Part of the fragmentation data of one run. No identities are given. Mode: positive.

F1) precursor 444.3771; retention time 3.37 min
msms:
  444.380: 100
  427.391: 2
  427.372: 2
  427.346: 1
  409.270: 3
  384.242: 1
  327.283: 1
  325.307: 1
  324.219: 1
  311.304: 3
  310.217: 6
  309.207: 2
  297.250: 1
  185.115: 4
  139.110: 1
  128.955: 1
  88.114: 1
  59.063: 31

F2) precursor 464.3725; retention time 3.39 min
msms:
  464.374: 100
  447.352: 2
  447.269: 3
  447.103: 13
  431.090: 5
  429.287: 2
  429.089: 14
  429.066: 2
  419.304: 2
  405.236: 2
  375.236: 2
  343.034: 2
  341.020: 8
  340.999: 2
  327.037: 2
  301.137: 2
  223.064: 15
  207.030: 8
  171.136: 2
  149.022: 5
  88.110: 2
  74.098: 67

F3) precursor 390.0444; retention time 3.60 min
msms:
  390.041: 20
  373.325: 37
  373.303: 12
  373.220: 20
  373.163: 16
  371.891: 19
  355.258: 19
  355.075: 61
  349.163: 30
  349.059: 100
  348.986: 30
  331.955: 15
  329.889: 15
  329.863: 15
  304.912: 25
  288.926: 27
  259.183: 13
  180.975: 16
  149.022: 53
  129.053: 13
  111.094: 16
  88.116: 27

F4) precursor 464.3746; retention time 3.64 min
msms:
  464.372: 100
  447.125: 3
  447.100: 8
  431.086: 1
  429.083: 16
  391.281: 3
  343.020: 5
  342.015: 1
  341.020: 8
  223.064: 3
  149.024: 1
  147.066: 1
  74.098: 63

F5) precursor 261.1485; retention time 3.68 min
msms:
  244.208: 9
  244.123: 3
  243.121: 4
  226.141: 10
  220.057: 3
  202.100: 6
  201.099: 10
  201.061: 19
  201.022: 17
  200.964: 4
  200.058: 5
  177.053: 5
  160.037: 27
  159.997: 16
  159.067: 3
  159.035: 36
  158.994: 10
  156.962: 4
  141.003: 20
  140.001: 27
  99.978: 35
  98.975: 100

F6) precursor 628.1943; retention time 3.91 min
msms:
  628.192: 83
  611.166: 7
  593.151: 8
  445.118: 28
  429.089: 16
  389.112: 3
  371.100: 100
  355.068: 85
  341.017: 16
  297.083: 8
  281.051: 17
  266.998: 15
  241.075: 4
  223.062: 21
  207.032: 5

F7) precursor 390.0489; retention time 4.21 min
msms:
  373.336: 46
  373.320: 46
  373.257: 10
  373.215: 29
  372.324: 45
  355.319: 100
  355.244: 13
  355.073: 10
  349.210: 13
  349.059: 65
  348.986: 38
  311.294: 12
  281.284: 8
  279.167: 11
  269.942: 14
  267.000: 8
  255.036: 8
  223.066: 10
  208.033: 10
  200.927: 10
  149.024: 49
  129.051: 10

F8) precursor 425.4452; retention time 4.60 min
msms:
  425.448: 34
  408.337: 2
  408.269: 3
  407.254: 3
  407.238: 3
  365.342: 4
  365.085: 7
  365.015: 5
  327.288: 13
  324.219: 3
  216.964: 2
  172.978: 5
  155.007: 5
  102.129: 3
  88.113: 100
  88.077: 4

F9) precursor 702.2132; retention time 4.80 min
msms:
  702.212: 100
  685.185: 2
  667.177: 12
  651.140: 2
  519.141: 3
  503.105: 2
  463.130: 2
  445.118: 36
  429.087: 34
  371.101: 48
  355.069: 48
  341.017: 19
  315.093: 3
  297.082: 7
  281.051: 12
  266.998: 7
  223.063: 10
  207.031: 2
  149.045: 1
  147.064: 1

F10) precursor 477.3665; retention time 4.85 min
msms:
  477.371: 100
  460.279: 7
  459.473: 1
  458.901: 1
  417.299: 2
  417.189: 1
  416.987: 2
  416.961: 1
  414.951: 1
  400.223: 1
  372.956: 1
  370.961: 1
  358.198: 1
  356.925: 3
  326.959: 4
  312.958: 2
  301.145: 5
  294.919: 1
  149.025: 2
  88.114: 2
  86.071: 2
  59.063: 40

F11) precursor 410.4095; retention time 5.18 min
msms:
  410.409: 99
  393.291: 100
  392.289: 5
  352.354: 9
  281.168: 9
  263.150: 2
  169.039: 5
  168.035: 7
  167.035: 8
  151.027: 28
  150.026: 51
  149.023: 54
  132.138: 23
  114.138: 2
  72.092: 2
  59.063: 41
  57.070: 2

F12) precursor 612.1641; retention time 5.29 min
msms:
  612.165: 91
  595.136: 31
  373.080: 9
  371.103: 5
  355.069: 81
  299.062: 10
  297.082: 62
  281.051: 100
  267.000: 5
  265.018: 3
  223.063: 25
  207.033: 11

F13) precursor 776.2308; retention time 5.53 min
msms:
  776.231: 100
  773.754: 1
  741.195: 15
  519.139: 4
  503.107: 12
  445.119: 20
  429.085: 20
  415.036: 2
  389.111: 3
  371.100: 36
  355.069: 32
  341.017: 10
  297.083: 5
  281.051: 12
  266.999: 3
  223.062: 5
  207.032: 1
  147.065: 1

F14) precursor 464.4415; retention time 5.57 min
msms:
  447.373: 5
  447.353: 16
  447.332: 7
  447.135: 3
  447.108: 10
  431.084: 17
  429.179: 4
  417.321: 15
  343.007: 26
  264.268: 37
  207.033: 2
  167.030: 3
  149.023: 14
  100.113: 3
  88.111: 3
  74.098: 100
  71.086: 2

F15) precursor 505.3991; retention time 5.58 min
msms:
  505.397: 100
  487.316: 5
  392.290: 17
  391.286: 2
  150.025: 4
  59.062: 21

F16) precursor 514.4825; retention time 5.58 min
msms:
  514.487: 95
  479.232: 7
  450.450: 5
  413.285: 9
  413.261: 32
  219.182: 11
  189.019: 3
  88.112: 100
  88.078: 3

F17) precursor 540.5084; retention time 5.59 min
msms:
  540.508: 100
  523.421: 9
  523.400: 5
  505.459: 5
  482.275: 3
  482.230: 1
  372.960: 1
  301.127: 3
  283.047: 2
  261.111: 9
  89.063: 1
  88.110: 1
  59.062: 17

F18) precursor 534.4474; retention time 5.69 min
msms:
  534.451: 100
  517.334: 17
  517.247: 4
  517.220: 2
  439.131: 12
  427.093: 2
  397.038: 10
  239.122: 3
  163.076: 3
  144.161: 1
  144.115: 6
  143.117: 2
  88.113: 48

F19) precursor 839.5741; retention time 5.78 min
msms:
  839.578: 20
  822.550: 12
  579.531: 100
  449.355: 4

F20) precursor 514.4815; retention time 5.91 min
msms:
  514.480: 100
  465.385: 1
  456.356: 1
  413.265: 58
  301.143: 6
  219.174: 6
  88.113: 37
  88.083: 1

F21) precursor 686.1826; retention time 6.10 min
msms:
  686.182: 100
  669.150: 3
  447.101: 1
  429.088: 9
  391.284: 16
  373.079: 4
  371.100: 49
  355.070: 65
  341.018: 4
  297.082: 8
  281.050: 18
  279.158: 6
  266.999: 6
  223.062: 9
  207.031: 3
  149.023: 4

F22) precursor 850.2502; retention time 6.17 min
msms:
  850.249: 100
  815.209: 16
  799.174: 1
  593.157: 1
  577.122: 3
  519.136: 3
  503.108: 4
  445.118: 18
  429.088: 12
  415.035: 1
  389.113: 1
  371.100: 28
  355.069: 31
  341.017: 8
  297.082: 3
  281.050: 8
  266.999: 3
  223.063: 2
  221.084: 1
  207.033: 1

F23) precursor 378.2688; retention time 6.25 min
msms:
  378.271: 100
  369.267: 23
  363.265: 2
  361.306: 1
  343.190: 3
  278.200: 1
  264.264: 7
  259.155: 1
  256.958: 4
  255.220: 1
  246.156: 1
  222.028: 1
  222.018: 6
  184.078: 2
  180.956: 2
  162.947: 13
  136.929: 2
  135.919: 1
  118.920: 2
  100.112: 29
  83.087: 2
  55.055: 2

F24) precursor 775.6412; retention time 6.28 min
msms:
  775.642: 19
  717.590: 100
  184.073: 20

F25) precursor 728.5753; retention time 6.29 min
msms:
  728.577: 20
  718.608: 5
  718.578: 4
  717.591: 100
  681.498: 3
  680.498: 28
  556.505: 16
  184.073: 24

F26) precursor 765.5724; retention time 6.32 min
msms:
  580.537: 100
  579.534: 15

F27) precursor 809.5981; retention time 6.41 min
msms:
  809.600: 100
  739.564: 1
  724.580: 1
  722.477: 47
  721.499: 2
  721.470: 3
  579.531: 4
  452.224: 1
  451.216: 1
  59.063: 3

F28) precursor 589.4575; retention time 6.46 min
msms:
  589.457: 100
  311.193: 6
  311.130: 2
  59.064: 6

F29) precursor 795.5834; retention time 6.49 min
msms:
  795.582: 20
  778.558: 20
  579.534: 100

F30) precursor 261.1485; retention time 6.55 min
msms:
  244.159: 18
  201.064: 33
  160.039: 92
  159.046: 19
  159.030: 39
  140.001: 72
  98.988: 23
  98.976: 100
  59.062: 18

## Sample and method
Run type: standard
Method: positive mode QTOF
Material: lipid standards
Dataset: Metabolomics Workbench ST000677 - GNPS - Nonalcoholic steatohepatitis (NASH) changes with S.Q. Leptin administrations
